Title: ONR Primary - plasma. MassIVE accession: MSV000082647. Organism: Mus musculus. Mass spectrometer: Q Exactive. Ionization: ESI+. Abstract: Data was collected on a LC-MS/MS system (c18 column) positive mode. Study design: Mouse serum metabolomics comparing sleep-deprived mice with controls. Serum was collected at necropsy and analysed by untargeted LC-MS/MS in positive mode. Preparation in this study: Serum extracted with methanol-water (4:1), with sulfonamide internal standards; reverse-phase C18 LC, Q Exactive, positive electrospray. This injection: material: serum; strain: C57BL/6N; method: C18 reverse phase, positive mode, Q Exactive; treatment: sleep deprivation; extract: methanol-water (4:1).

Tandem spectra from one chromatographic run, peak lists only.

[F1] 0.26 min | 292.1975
# High (over 20%)
118.0863 140.0682 175.1190
# Mid (5 to 20%)
159.0277 176.0410
# Low (up to 5%)
60.0561 180.0995

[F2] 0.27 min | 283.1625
# High (over 20%)
140.0682 166.0839
# Mid (5 to 20%)
283.1626

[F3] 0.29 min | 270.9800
# High (over 20%)
80.9480 96.9219 135.0028 140.0682 214.0063
# Mid (5 to 20%)
62.9822 82.9452 212.9747 212.9993 234.9814

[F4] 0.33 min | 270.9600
# High (over 20%)
80.9480 234.9814
# Mid (5 to 20%)
212.9997 243.0036
# Low (up to 5%)
140.0683 212.9752 214.0061 261.0144

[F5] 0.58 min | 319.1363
# High (over 20%)
86.0965 227.0891 319.1360
# Mid (5 to 20%)
115.0364 183.1121 201.1228 205.0821 229.1181
# Low (up to 5%)
228.0932

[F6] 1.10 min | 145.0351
# High (over 20%)
84.9598 121.9661 122.0191
# Mid (5 to 20%)
62.9294 97.0076 102.9702 103.9555 118.0650 145.0351
# Low (up to 5%)
125.9861 136.0347

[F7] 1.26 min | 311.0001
# High (over 20%)
178.0175 180.0327 206.0125 224.0230 287.9846 305.9957 310.9996
# Mid (5 to 20%)
87.0992 160.0068 196.0283 198.0432 242.0332 247.0381 295.3512

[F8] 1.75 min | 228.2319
# High (over 20%)
228.2323
# Mid (5 to 20%)
84.9597 120.1617 154.9412 172.9533 200.9191

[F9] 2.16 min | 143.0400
# High (over 20%)
84.9598 120.0236
# Mid (5 to 20%)
60.9581 78.9972 79.0181 88.0232 97.0077 102.0130 102.9703 125.9863 143.0398
# Low (up to 5%)
70.0128 134.0392

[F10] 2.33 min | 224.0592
# High (over 20%)
72.9373 113.9635 141.9586 153.9589 155.9746 159.9691 175.0641 177.9561 182.9852 200.9720 201.0430 219.0537
# Mid (5 to 20%)
56.9652 89.0594 90.9474 102.9481 131.9740 137.9639 142.9669 154.9899 157.0537 159.9457 176.9808 178.9906 199.9973 224.0594
# Low (up to 5%)
106.9428 132.9588

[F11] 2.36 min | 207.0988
# High (over 20%)
84.9597 125.9861 143.9968
# Mid (5 to 20%)
102.9702 167.0127 184.9688 207.0990

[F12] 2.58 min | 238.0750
# High (over 20%)
59.0496 197.0487 206.1172 215.0590 233.0701 238.0757
# Mid (5 to 20%)
178.1226
# Low (up to 5%)
136.0761 172.9414 173.0479 190.9529

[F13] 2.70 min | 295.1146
# High (over 20%)
213.0431 231.0538 249.0641 254.0694 295.1146
# Low (up to 5%)
195.0320 231.0310

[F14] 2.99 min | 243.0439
# High (over 20%)
179.0008 197.0121 215.0225 220.0278
# Mid (5 to 20%)
56.9652 105.0334 160.9896 184.1328 187.0078 202.0159 220.9923 226.1432
# Low (up to 5%)
138.1278

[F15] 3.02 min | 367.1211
# High (over 20%)
367.1214
# Mid (5 to 20%)
86.0903 118.8602 126.0959 138.0555 220.1335 307.2117
# Low (up to 5%)
73.0849 73.1034 199.2440

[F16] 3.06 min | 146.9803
# High (over 20%)
64.9276 123.9643 146.9802
# Mid (5 to 20%)
105.9536 122.0191 124.0149
# Low (up to 5%)
97.0075

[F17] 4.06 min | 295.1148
# High (over 20%)
255.0166 273.0276 295.1167
# Mid (5 to 20%)
84.9596 227.0231 262.1793 277.1809
# Low (up to 5%)
107.0849 110.0449 162.8609 201.0437

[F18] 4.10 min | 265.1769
# High (over 20%)
265.1772
# Mid (5 to 20%)
247.1695
# Low (up to 5%)
56.8960 72.8795 81.0700 83.0496 85.0648 95.0854 107.0859 121.1018 135.1174

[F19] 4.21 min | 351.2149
# High (over 20%)
351.2137
# Low (up to 5%)
101.0595 237.1469 293.1707

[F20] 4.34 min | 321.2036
# High (over 20%)
321.2040
# Mid (5 to 20%)
257.0696
# Low (up to 5%)
111.8923 137.0959 275.0804 280.0855 292.1272

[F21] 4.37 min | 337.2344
# High (over 20%)
337.2350
# Mid (5 to 20%)
320.2223
# Low (up to 5%)
70.0654 103.9133 180.0765 218.8700 250.9368 318.2097

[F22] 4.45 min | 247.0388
# High (over 20%)
56.9653 139.0066 157.0173 182.9963 201.0070 219.0179 224.0231
# Mid (5 to 20%)
124.0868
# Low (up to 5%)
88.0757 106.0863 206.0137 242.0330

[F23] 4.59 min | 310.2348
# High (over 20%)
310.2357
# Mid (5 to 20%)
55.0547 71.0497 81.0701 84.9601 85.0652 93.0699 95.0857 99.0439 103.9552 107.0852 109.0650 119.0857 121.1019 149.0614 168.1068 275.2002 293.2110
# Low (up to 5%)
50.0582

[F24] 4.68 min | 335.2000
# High (over 20%)
105.0700 271.1214
# Mid (5 to 20%)
243.1344 271.0858 289.1317 294.1368
# Low (up to 5%)
106.0731

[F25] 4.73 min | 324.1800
# High (over 20%)
324.1788
# Mid (5 to 20%)
74.9307 95.0857 115.9578 260.9323 283.1289 305.2301
# Low (up to 5%)
81.0700 93.0828 171.1645

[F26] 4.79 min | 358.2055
# High (over 20%)
317.1788 335.1894 358.2046
# Mid (5 to 20%)
56.9653 318.1829 336.1916 353.2013
# Low (up to 5%)
333.1753

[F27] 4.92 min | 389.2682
# High (over 20%)
159.1166 335.2374 353.2474
# Mid (5 to 20%)
81.0700 93.0697 95.0857 105.0700 107.0856 109.1012 135.1167 137.0970 145.1012 161.1322 165.1280 175.1112 272.1146 371.2569

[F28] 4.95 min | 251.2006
# High (over 20%)
57.0703 67.0546 71.0859 81.0702 85.0648 93.0698 95.0856 97.0647 107.0853 109.1014 121.1011 133.1010 135.1168 137.0961 149.1324 155.1067 215.1796 219.1500 233.1895 251.2029
# Mid (5 to 20%)
79.0544 91.0542 99.0805 113.0961 119.0854 147.1169 173.1324 191.1795

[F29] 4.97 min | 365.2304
# High (over 20%)
365.2304
# Mid (5 to 20%)
179.1038 206.9282 250.2174 326.3027
# Low (up to 5%)
99.9845 163.9573

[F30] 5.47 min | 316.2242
# High (over 20%)
316.2249
# Mid (5 to 20%)
57.0702 81.0703 136.0522 252.0988
# Low (up to 5%)
83.0858 107.8776 124.1123 188.2114 199.9872 202.1077 254.2224 275.1600
